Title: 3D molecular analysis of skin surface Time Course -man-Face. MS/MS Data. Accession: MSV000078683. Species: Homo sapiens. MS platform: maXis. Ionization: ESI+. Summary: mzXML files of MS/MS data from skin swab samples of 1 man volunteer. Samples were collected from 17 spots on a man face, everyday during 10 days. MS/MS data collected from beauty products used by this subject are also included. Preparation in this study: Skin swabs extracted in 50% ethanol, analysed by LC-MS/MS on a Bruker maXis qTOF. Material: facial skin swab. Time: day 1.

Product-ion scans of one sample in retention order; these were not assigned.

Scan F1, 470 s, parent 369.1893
149.129[20.31] 235.130[22.40] 239.234[27.08] 258.185[17.71] 301.208[100.00] 301.235[20.84] 302.213[15.62] 303.204[19.79]
307.307[17.19] 329.236[4.69] 348.204[19.27] 355.064[20.31] 367.151[20.84] 367.193[10.94]

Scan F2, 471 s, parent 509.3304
134.965[57.88] 189.147[82.47] 195.117[71.94] 207.071[100.00] 265.761[36.86] 350.198[80.71] 385.176[77.17] 397.193[56.15]
427.310[63.14] 438.228[64.91] 460.968[47.39] 465.380[70.18] 485.098[84.24] 494.228[59.65] 504.470[80.71] 506.358[66.68]
507.329[71.94] 507.393[47.39]

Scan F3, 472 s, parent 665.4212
148.971[41.19] 153.045[39.21] 161.104[36.28] 277.164[36.28] 278.144[38.23] 281.170[41.19] 287.158[42.16] 309.124[38.23]
361.154[41.19] 406.285[35.30] 440.197[36.28] 483.320[37.26] 531.313[40.19] 661.410[36.28] 661.623[46.07] 662.446[100.00]
663.144[53.91] 663.461[74.51]

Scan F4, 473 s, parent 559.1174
119.087[83.33] 193.162[66.67] 226.950[75.97] 226.980[18.52] 270.965[66.67] 287.212[46.32] 357.073[85.22] 363.940[74.09]
375.863[48.18] 398.127[25.93] 399.784[88.93] 476.736[50.00] 493.410[50.00] 541.366[37.04] 551.377[100.00] 552.588[33.33]
556.394[100.00] 556.863[22.23]

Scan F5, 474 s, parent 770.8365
158.961[100.00] 209.135[37.89] 226.960[37.89] 321.225[49.46] 345.210[43.16] 362.924[41.06] 391.306[57.91] 421.292[66.31]
430.920[65.28] 469.360[39.99] 566.891[43.16] 634.872[38.94] 636.932[36.84] 673.399[42.11] 702.885[57.91] 752.545[39.99]
768.523[47.36] 768.986[49.46]

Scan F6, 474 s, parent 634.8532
90.980[29.49] 219.101[29.49] 226.952[83.35] 249.108[25.63] 327.293[32.69] 338.770[27.56] 341.273[28.86] 362.924[100.00]
419.245[31.42] 421.358[32.06] 430.918[69.24] 529.352[30.13] 566.885[40.38] 589.287[37.18] 589.352[45.51] 590.354[49.37]
617.875[26.29] 631.423[26.93]

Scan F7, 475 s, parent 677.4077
135.053[71.13] 140.923[76.93] 162.936[75.00] 198.089[90.38] 243.949[76.93] 274.182[69.25] 294.954[67.31] 472.907[55.75]
566.884[55.75] 607.378[65.38] 634.554[86.56] 662.648[61.56] 673.926[73.07] 674.298[100.00] 674.464[65.38] 675.343[71.13]
675.441[67.31] 675.487[67.31]

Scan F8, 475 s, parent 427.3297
161.130[31.79] 226.951[100.00] 253.275[24.50] 398.361[11.92] 411.198[21.19] 417.218[7.29] 425.280[17.22] 425.318[24.50]
427.330[68.90]

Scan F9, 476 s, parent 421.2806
139.989[76.29] 154.072[25.43] 178.985[20.35] 217.129[83.09] 287.760[61.06] 288.919[28.83] 316.882[16.95] 360.917[44.08]
375.231[83.09] 379.321[100.00] 398.179[67.82] 417.356[22.04] 419.310[69.54]

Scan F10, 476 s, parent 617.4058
211.135[73.69] 263.018[68.39] 276.117[61.37] 288.926[57.89] 313.275[63.15] 326.279[66.67] 345.159[63.15] 381.358[63.15]
392.276[66.67] 427.353[70.18] 437.201[68.39] 497.283[70.18] 547.362[63.15] 548.373[61.37] 549.357[64.88] 573.357[75.42]
614.430[100.00] 615.421[61.37]

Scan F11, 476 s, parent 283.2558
126.904[90.48] 135.123[74.61] 139.112[63.48] 143.108[30.15] 156.080[60.30] 157.125[74.61] 171.141[55.57] 181.159[58.74]
195.220[60.30] 209.191[69.82] 213.185[49.19] 231.240[100.00] 244.139[26.98] 247.246[68.26] 265.253[58.74] 281.177[60.30]

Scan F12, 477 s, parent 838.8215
158.964[38.79] 224.928[29.10] 226.954[100.00] 303.094[31.35] 362.927[27.61] 395.163[32.08] 415.849[28.37] 419.237[34.33]
431.915[29.86] 498.348[29.10] 566.906[33.59] 672.424[28.37] 702.853[55.96] 726.359[38.06] 790.350[29.86] 795.579[33.59]
800.487[28.37] 835.561[29.10]

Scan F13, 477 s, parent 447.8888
175.947[50.00] 318.672[11.90] 381.304[88.09] 412.362[100.00] 445.353[85.69]

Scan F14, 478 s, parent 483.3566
95.097[26.03] 253.158[30.13] 281.781[4.11] 370.224[25.34] 400.267[8.22] 425.351[16.44] 435.330[21.92] 440.177[29.44]
450.509[19.18] 450.809[11.65] 455.813[30.13] 463.365[7.53] 481.267[21.92] 481.306[100.00] 481.354[24.66]

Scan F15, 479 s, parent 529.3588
199.102[69.22] 231.167[56.89] 259.899[52.27] 264.935[64.60] 299.173[70.76] 327.898[41.52] 376.334[72.30] 392.934[69.22]
465.325[56.89] 484.670[24.61] 487.245[50.77] 493.300[52.27] 494.268[58.43] 498.916[52.27] 525.166[30.76] 526.384[58.43]
527.398[100.00]

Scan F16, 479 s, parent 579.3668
196.094[63.87] 225.161[56.93] 234.127[56.93] 313.274[52.78] 375.917[51.37] 378.879[48.61] 442.870[58.35] 446.744[43.07]
521.328[25.00] 547.361[52.78] 550.560[50.00] 576.410[58.35] 577.360[100.00] 577.430[59.72] 577.744[16.66]

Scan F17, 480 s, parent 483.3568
125.092[68.37] 144.935[41.77] 171.102[64.55] 207.105[64.55] 209.968[40.51] 227.130[55.70] 235.945[54.44] 239.243[64.55]
417.221[55.70] 430.232[50.65] 430.918[41.77] 464.526[53.18] 477.884[36.71] 481.304[100.00] 481.337[43.03] 481.353[49.39]
481.365[46.86] 481.800[72.13]

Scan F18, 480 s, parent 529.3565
208.218[10.86] 210.127[73.90] 394.885[91.25] 398.814[67.35] 428.356[100.00] 445.276[82.57] 450.875[63.01] 465.723[34.78]
470.102[13.04] 471.938[28.25] 472.011[34.78] 472.115[36.95] 483.364[54.34] 509.390[67.35] 524.467[52.17] 525.151[28.25]
526.361[56.51]

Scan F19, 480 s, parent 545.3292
223.232[37.73] 226.956[73.59] 233.076[67.93] 282.295[52.82] 290.110[54.73] 310.210[100.00] 313.260[50.94] 336.776[84.92]
340.306[50.94] 373.040[75.47] 427.923[75.47] 437.000[75.47] 445.394[52.82] 474.111[92.43] 512.368[49.06] 526.973[58.48]
543.233[67.93] 543.371[83.04]

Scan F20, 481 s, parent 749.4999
209.202[82.71] 229.075[80.76] 251.090[88.48] 289.109[100.00] 290.107[73.10] 321.332[71.14] 414.903[78.86] 451.209[76.90]
460.285[94.24] 545.347[75.00] 549.406[82.71] 613.331[92.29] 682.347[73.10] 688.929[88.48] 718.947[82.71] 746.662[76.90]
747.530[75.00] 749.499[96.14]

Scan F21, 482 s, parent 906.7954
137.021[30.71] 158.961[35.96] 226.951[100.00] 289.103[32.45] 416.327[28.96] 547.351[39.48] 567.898[35.08] 587.255[30.71]
633.366[35.08] 634.878[43.85] 702.854[45.61] 702.886[34.20] 770.819[28.96] 770.856[46.48] 837.603[30.71] 838.865[33.33]
892.587[35.08] 904.608[42.99]

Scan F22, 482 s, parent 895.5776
171.120[79.40] 220.065[69.85] 226.956[63.50] 261.136[55.56] 339.055[63.50] 365.140[58.72] 366.141[53.98] 381.292[68.27]
485.357[53.98] 490.867[55.56] 650.465[63.50] 690.838[66.69] 702.848[57.14] 777.825[61.92] 860.924[90.45] 891.540[100.00]
893.497[71.43] 893.579[60.34]

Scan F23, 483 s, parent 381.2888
164.809[65.28] 232.028[40.80] 235.060[100.00] 270.174[75.51] 299.894[44.87] 300.994[77.53] 338.327[85.69] 376.933[30.60]

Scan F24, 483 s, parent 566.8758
173.060[32.42] 191.187[45.04] 223.757[32.42] 226.955[26.12] 226.963[35.13] 285.035[40.55] 294.924[27.03] 298.304[43.24]
337.102[37.84] 362.933[25.22] 430.919[100.00] 431.919[34.23] 495.356[33.33] 496.362[35.13] 500.399[36.04] 506.271[36.04]
564.391[44.14] 565.351[23.43]

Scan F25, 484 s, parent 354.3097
99.066[27.78] 101.045[43.65] 113.058[28.56] 113.079[23.01] 117.070[31.74] 147.083[35.72] 223.099[49.19] 253.865[30.15]
261.178[23.01] 295.276[26.98] 303.274[29.37] 313.289[46.83] 314.297[26.98] 322.286[26.20] 331.305[100.00] 332.301[33.33]
333.305[26.20] 354.314[57.13]

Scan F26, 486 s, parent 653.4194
119.085[72.87] 211.095[47.14] 227.959[82.87] 297.967[70.02] 318.194[78.58] 349.165[64.31] 395.163[61.42] 409.204[50.00]
430.279[51.43] 466.352[61.42] 503.364[51.43] 507.350[47.14] 517.424[47.14] 567.520[100.00] 621.443[59.99] 632.652[51.43]
650.451[51.43] 651.454[58.57]

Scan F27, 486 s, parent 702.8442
158.970[26.07] 159.020[19.15] 226.955[24.46] 233.084[17.02] 323.298[21.28] 361.242[20.21] 362.924[26.07] 366.371[17.55]
392.820[19.68] 430.915[100.00] 498.890[28.74] 540.465[20.74] 565.124[19.15] 656.062[19.15] 668.843[18.09] 687.449[20.21]
699.442[19.15] 700.419[21.81]

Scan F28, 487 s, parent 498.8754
155.099[18.87] 158.968[20.08] 184.891[18.47] 188.158[22.08] 226.954[100.00] 227.959[17.68] 243.160[22.89] 280.887[16.87]
294.942[17.68] 315.982[15.26] 362.921[59.86] 363.936[18.47] 373.221[15.66] 434.898[15.66] 445.408[15.66] 482.692[22.08]
497.278[18.87] 497.324[19.27]

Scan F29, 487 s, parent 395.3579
103.054[56.10] 162.132[75.59] 187.149[100.00] 204.186[21.95] 250.120[58.54] 257.224[95.12] 315.159[87.79] 351.283[78.03]
353.282[85.35] 384.022[78.03] 393.195[87.79] 393.238[73.19] 393.293[97.56]

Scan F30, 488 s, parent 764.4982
158.964[81.44] 235.133[83.28] 279.235[79.60] 297.194[70.36] 399.216[75.92] 417.311[66.64] 423.887[100.00] 453.331[62.96]
465.218[85.12] 482.289[81.44] 498.210[66.64] 527.221[72.20] 566.883[62.96] 693.499[75.92] 717.514[70.36] 743.511[70.36]
760.671[61.08] 761.450[66.64]

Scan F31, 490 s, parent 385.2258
221.254[100.00] 243.033[98.03] 246.864[100.00] 252.870[70.57] 265.908[35.29] 275.166[56.88] 317.907[52.96] 349.328[58.82]
367.198[25.49] 369.325[35.29] 382.304[64.71] 383.274[90.19] 383.309[62.77]

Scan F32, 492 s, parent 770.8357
158.965[100.00] 202.889[55.81] 220.964[44.21] 226.951[57.91] 362.874[38.94] 362.925[38.94] 375.208[42.11] 411.914[44.21]
430.911[43.16] 498.909[65.28] 571.362[43.16] 634.884[72.61] 635.876[37.89] 666.991[43.16] 680.204[37.89] 767.256[37.89]
767.471[51.56] 767.554[34.74]

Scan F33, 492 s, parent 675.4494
96.921[61.27] 134.924[61.27] 167.085[62.89] 213.170[69.36] 254.150[66.13] 302.800[59.65] 364.248[79.02] 381.227[50.00]
404.951[54.83] 420.856[51.59] 447.915[58.04] 468.909[54.83] 633.768[66.13] 635.398[67.75] 637.436[75.78] 671.444[74.16]
673.428[59.65] 673.481[100.00]

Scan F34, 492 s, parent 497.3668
118.114[25.90] 166.923[42.85] 177.869[29.47] 226.952[100.00] 227.956[34.81] 233.187[25.90] 294.938[29.47] 294.979[32.15]
350.151[35.72] 355.249[30.35] 362.924[30.35] 433.327[39.28] 434.753[49.10] 454.332[27.69] 458.260[28.56] 495.242[58.94]
495.296[33.03] 495.398[35.72]

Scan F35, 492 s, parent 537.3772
107.966[42.72] 139.961[5.45] 198.134[30.00] 216.757[7.28] 226.972[52.73] 279.165[24.55] 307.099[34.55] 339.239[27.27]
365.172[38.18] 453.806[23.63] 465.214[31.81] 467.363[19.09] 469.297[17.27] 496.325[5.45] 501.535[26.37] 535.373[31.81]
535.419[11.82] 537.384[100.00]

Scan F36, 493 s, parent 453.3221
167.976[55.86] 210.205[55.86] 252.866[57.13] 315.084[58.44] 315.158[48.07] 351.175[53.24] 386.181[46.76] 389.124[67.54]
389.214[45.45] 391.735[38.97] 413.259[100.00] 422.147[38.97] 442.417[44.14] 445.920[50.65] 447.426[66.23] 450.327[59.75]
451.303[55.86] 451.348[59.75]

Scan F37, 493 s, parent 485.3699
210.124[38.94] 226.950[24.43] 278.819[19.85] 281.153[19.08] 291.199[52.69] 310.108[38.94] 345.103[22.90] 366.831[29.00]
432.266[28.25] 444.693[4.58] 469.383[29.76] 482.284[29.00] 482.357[32.06] 483.373[23.67] 485.366[100.00]

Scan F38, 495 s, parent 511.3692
107.080[59.17] 119.083[61.83] 145.069[48.67] 185.129[56.56] 191.179[48.67] 204.183[48.67] 207.174[47.36] 213.167[60.50]
235.166[64.45] 249.183[100.00] 265.210[53.94] 267.214[56.56] 420.328[48.67] 451.367[94.72] 452.354[64.45] 453.372[50.00]
509.305[77.61] 509.377[76.28]

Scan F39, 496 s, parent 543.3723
150.059[10.00] 189.175[78.33] 212.145[40.00] 226.957[84.98] 270.697[21.66] 307.374[63.30] 308.299[63.30] 336.938[76.65]
404.918[60.00] 522.951[56.65] 540.338[100.00] 541.333[54.98]

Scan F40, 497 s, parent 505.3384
98.982[10.21] 129.867[67.34] 227.955[100.00] 367.109[89.81] 389.854[77.53] 436.339[97.97] 441.217[79.62] 449.326[75.51]
502.327[16.33] 503.329[44.90] 503.403[93.86]

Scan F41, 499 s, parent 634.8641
126.166[44.12] 158.961[52.93] 162.046[36.28] 186.225[58.84] 226.953[79.39] 227.953[42.16] 239.090[39.21] 294.946[36.28]
313.215[47.07] 337.124[38.23] 362.923[78.42] 430.911[100.00] 453.339[49.02] 498.905[45.09] 566.898[60.79] 569.418[44.12]
616.456[50.98] 631.440[54.88]

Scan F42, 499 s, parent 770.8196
158.960[54.10] 226.954[58.20] 253.880[33.62] 263.137[34.42] 283.236[31.96] 303.146[34.42] 362.928[40.99] 402.188[30.32]
430.912[55.76] 443.239[35.25] 445.979[31.96] 498.904[100.00] 513.316[32.79] 566.892[55.76] 567.117[48.36] 634.873[61.47]
702.612[44.26] 702.863[55.76]

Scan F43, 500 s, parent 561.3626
211.132[62.89] 226.953[85.48] 319.235[62.89] 345.821[69.34] 357.044[48.38] 419.962[58.07] 424.883[70.96] 493.354[50.00]
494.353[56.45] 500.247[82.23] 525.344[87.06] 558.326[74.16] 558.528[58.07] 558.834[46.78] 559.293[64.52] 559.370[53.20]
559.384[51.62] 559.404[100.00]

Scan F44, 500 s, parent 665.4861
173.131[42.16] 226.222[45.78] 229.163[48.19] 265.266[39.77] 288.290[56.64] 294.938[47.00] 384.361[39.77] 422.880[43.38]
430.909[66.26] 447.195[40.97] 505.303[63.87] 620.738[48.19] 630.550[68.65] 651.420[47.00] 662.480[48.19] 663.429[42.16]
663.477[78.32] 665.489[100.00]

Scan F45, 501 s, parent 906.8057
226.953[100.00] 362.927[80.18] 367.186[33.33] 381.308[38.75] 425.889[33.33] 479.344[35.13] 481.146[34.23] 505.348[35.13]
566.889[37.84] 634.875[75.68] 636.882[34.23] 702.863[50.44] 753.421[36.04] 809.992[45.95] 903.509[36.94] 903.784[42.33]
903.999[36.04] 904.647[36.94]

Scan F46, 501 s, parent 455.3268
231.098[40.91] 231.846[32.94] 241.218[34.09] 282.200[14.77] 312.011[45.45] 323.731[46.58] 384.080[22.73] 385.189[45.45]
387.255[100.00] 388.242[36.36] 388.422[23.85] 407.390[59.09] 433.919[40.91] 439.296[38.64] 452.374[23.85] 453.208[63.64]
453.306[28.40]

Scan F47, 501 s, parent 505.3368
166.086[50.00] 223.212[59.55] 226.949[47.63] 233.175[46.45] 234.895[57.14] 242.915[48.82] 381.288[54.78] 388.854[51.18]
425.466[69.06] 435.325[50.00] 449.702[45.22] 462.008[44.06] 502.341[44.06] 502.470[44.06] 502.952[60.74] 503.339[100.00]
503.443[60.74] 503.802[50.00]

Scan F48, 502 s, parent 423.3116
88.917[94.22] 177.888[9.62] 181.996[100.00] 310.957[75.00] 352.056[19.23] 378.406[61.56] 378.863[61.56] 420.362[57.71]
421.248[84.63]

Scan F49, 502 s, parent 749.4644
294.199[62.17] 329.211[55.38] 363.242[67.56] 387.246[51.36] 393.182[56.74] 465.179[50.00] 468.817[52.72] 473.033[48.64]
544.845[51.36] 561.367[54.07] 615.127[50.00] 618.380[60.81] 678.880[90.54] 679.466[51.36] 740.875[79.73] 745.894[56.74]
746.503[54.07] 747.501[100.00]

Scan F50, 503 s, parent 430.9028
107.072[18.48] 182.891[5.46] 226.952[100.00] 227.962[13.44] 292.117[17.65] 329.244[12.61] 362.935[20.59] 387.246[14.71]
390.236[18.48] 393.372[17.65] 398.353[12.61] 400.485[9.66] 411.328[26.05] 415.220[17.22]

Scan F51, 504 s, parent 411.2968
109.102[80.71] 196.895[64.93] 226.252[63.15] 267.266[43.86] 277.173[100.00] 353.274[71.93] 369.176[14.04] 405.115[40.36]

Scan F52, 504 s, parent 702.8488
90.976[33.72] 158.967[32.54] 181.111[39.06] 226.952[23.67] 233.157[23.07] 347.218[23.07] 362.926[46.14] 428.249[31.96]
430.912[100.00] 498.898[44.38] 502.350[26.64] 566.896[49.12] 567.880[30.76] 664.935[42.02] 699.464[31.96] 699.649[24.26]
699.828[26.03] 699.965[31.96]

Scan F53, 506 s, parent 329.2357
111.048[79.64] 159.826[9.26] 191.068[85.21] 261.069[100.00] 285.283[50.00] 287.277[72.22] 298.066[62.99] 304.300[62.99]

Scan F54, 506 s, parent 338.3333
106.883[18.65] 183.066[100.00] 198.199[79.69] 210.193[86.46] 254.810[32.22] 296.289[47.47] 297.757[40.70] 303.319[16.96]
304.884[25.43] 321.314[55.95] 322.322[55.95] 336.189[54.24]

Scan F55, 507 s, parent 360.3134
118.929[37.84] 153.060[34.24] 158.965[28.83] 226.114[11.72] 226.952[100.00] 227.742[6.31] 319.135[40.54] 342.214[23.43]
357.096[19.82] 358.314[30.63]

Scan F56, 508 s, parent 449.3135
226.950[100.00] 253.262[92.62] 382.303[75.94] 383.160[70.37] 410.303[29.63] 431.273[72.21] 446.332[44.47] 447.192[87.01]
447.270[64.83] 447.304[35.18]

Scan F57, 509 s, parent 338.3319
123.121[85.99] 203.981[65.96] 221.236[68.01] 254.248[59.98] 277.146[50.00] 303.311[89.96] 304.307[42.00] 321.323[100.00]
322.328[84.00] 336.316[47.99]

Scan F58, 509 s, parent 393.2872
319.334[38.89] 360.262[100.00] 391.215[64.79] 391.325[44.43]

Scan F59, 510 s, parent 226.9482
144.642[4.43] 158.963[100.00] 207.704[10.62] 225.102[30.08]

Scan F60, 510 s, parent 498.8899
158.961[20.08] 210.112[21.29] 211.818[17.27] 226.869[11.24] 226.953[100.00] 227.961[12.05] 249.158[18.47] 294.937[26.51]
341.143[13.66] 362.917[32.13] 430.909[15.66] 478.401[11.65] 483.408[11.24] 495.414[14.05] 496.270[13.66] 496.301[10.85]
496.651[20.48] 497.325[18.87]

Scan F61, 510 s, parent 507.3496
226.944[100.00] 275.095[84.11] 374.871[93.19] 439.157[56.81] 441.162[68.21] 443.317[45.46] 445.293[47.73] 464.470[95.46]
467.352[63.67] 475.277[84.11] 498.907[70.48] 502.683[81.84] 504.685[68.21] 504.810[68.21] 505.362[68.21]

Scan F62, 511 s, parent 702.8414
158.961[84.03] 226.953[100.00] 247.035[47.88] 295.935[41.48] 310.273[41.48] 362.927[96.83] 386.294[44.68] 430.917[79.79]
463.330[47.88] 468.446[47.88] 498.902[54.25] 519.361[52.15] 556.858[53.17] 566.881[73.39] 570.994[42.55] 640.296[40.43]
699.483[40.43] 702.847[42.55]

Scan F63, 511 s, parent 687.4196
142.159[92.17] 184.915[82.36] 210.098[76.51] 215.060[88.26] 226.952[100.00] 234.072[86.27] 257.166[84.34] 265.142[86.27]
288.144[78.44] 349.033[84.34] 389.249[94.15] 430.909[80.43] 449.212[74.53] 666.634[80.43] 683.434[88.26] 683.501[72.55]
684.675[74.53] 685.886[76.51]

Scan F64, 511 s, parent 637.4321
90.980[45.31] 158.969[31.25] 227.967[32.81] 236.239[35.94] 242.917[29.69] 260.085[32.03] 362.928[100.00] 363.933[33.59]
427.376[37.50] 430.919[85.94] 459.392[30.47] 498.897[35.94] 499.912[36.72] 599.419[35.94] 604.980[29.69] 633.423[47.66]
634.873[31.25] 635.530[36.72]

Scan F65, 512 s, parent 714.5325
119.113[38.55] 167.147[46.88] 209.083[35.42] 252.875[35.42] 285.104[43.75] 345.202[39.58] 382.139[52.10] 446.890[44.80]
447.292[100.00] 462.229[37.50] 554.324[38.55] 580.396[38.55] 599.426[36.45] 649.454[37.50] 649.875[36.45] 660.798[36.45]
680.492[40.62] 711.574[39.58]

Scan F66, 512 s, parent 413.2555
100.099[100.00] 165.161[23.53] 318.049[7.35] 371.285[30.87] 410.354[76.45] 411.300[97.06] 411.371[58.79]

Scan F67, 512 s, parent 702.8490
158.962[58.25] 214.135[27.86] 226.949[34.81] 264.837[25.95] 280.896[24.05] 283.256[25.95] 294.941[31.01] 327.256[25.95]
362.921[27.22] 363.928[35.45] 427.511[26.59] 430.908[100.00] 438.294[27.22] 445.263[31.01] 498.906[24.05] 500.909[25.95]
566.893[50.00] 699.953[29.74]

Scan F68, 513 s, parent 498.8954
158.967[13.96] 204.117[10.83] 204.191[12.82] 226.950[100.00] 227.061[11.40] 255.223[9.12] 294.944[11.40] 313.263[13.96]
361.687[9.69] 362.831[13.11] 362.929[19.95] 363.937[14.82] 388.845[12.25] 430.901[20.80] 466.320[9.69] 481.410[9.97]
483.394[9.69] 496.394[10.54]

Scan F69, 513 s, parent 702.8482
90.976[24.85] 158.967[47.34] 226.956[45.56] 231.073[23.67] 266.073[27.81] 292.300[22.49] 294.939[29.00] 309.176[26.64]
338.293[27.81] 362.922[21.90] 430.203[26.03] 430.914[100.00] 432.907[26.64] 492.243[29.00] 498.897[53.86] 536.403[21.90]
566.882[62.11] 609.890[23.07]

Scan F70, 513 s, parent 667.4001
158.971[27.88] 226.951[28.49] 264.268[27.88] 313.270[29.69] 412.902[23.03] 430.916[35.77] 461.353[24.85] 465.216[26.05]
524.577[25.46] 599.425[100.00] 621.425[27.27] 622.433[44.85] 651.486[23.63] 663.451[30.30] 664.470[27.88] 665.460[73.93]
665.581[23.63] 667.410[26.05]

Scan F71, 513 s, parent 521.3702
184.890[31.81] 277.872[3.79] 320.872[24.24] 364.897[4.54] 429.270[28.03] 451.289[26.51] 461.361[15.91] 488.334[31.81]
505.387[27.27] 518.382[31.81] 518.847[32.57] 519.329[27.27] 519.369[43.19] 521.367[100.00]

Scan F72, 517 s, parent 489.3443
216.911[51.37] 218.915[25.69] 226.955[40.55] 229.078[21.63] 233.117[82.44] 234.118[62.19] 359.126[74.33] 360.334[40.55]
388.955[86.52] 400.238[54.05] 403.230[37.84] 415.958[60.79] 437.054[64.88] 442.120[39.21] 476.454[21.63] 487.330[100.00]
487.385[36.49] 487.820[60.79]

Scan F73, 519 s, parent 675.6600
95.126[11.50] 111.088[9.24] 169.919[9.03] 172.116[9.45] 209.227[9.24] 210.202[8.22] 212.194[8.62] 236.153[11.50]
271.175[8.22] 280.342[9.45] 321.321[14.78] 336.341[9.24] 338.340[100.00] 339.345[48.66] 340.368[8.62] 404.908[16.43]
673.415[11.91] 673.461[11.09]

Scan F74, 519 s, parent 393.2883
78.889[76.52] 121.032[70.61] 138.158[66.70] 144.095[78.48] 149.020[56.87] 151.028[49.04] 167.028[100.00] 168.038[100.00]
226.944[54.91] 302.002[31.39] 354.224[62.78] 390.849[96.09] 391.282[51.00]
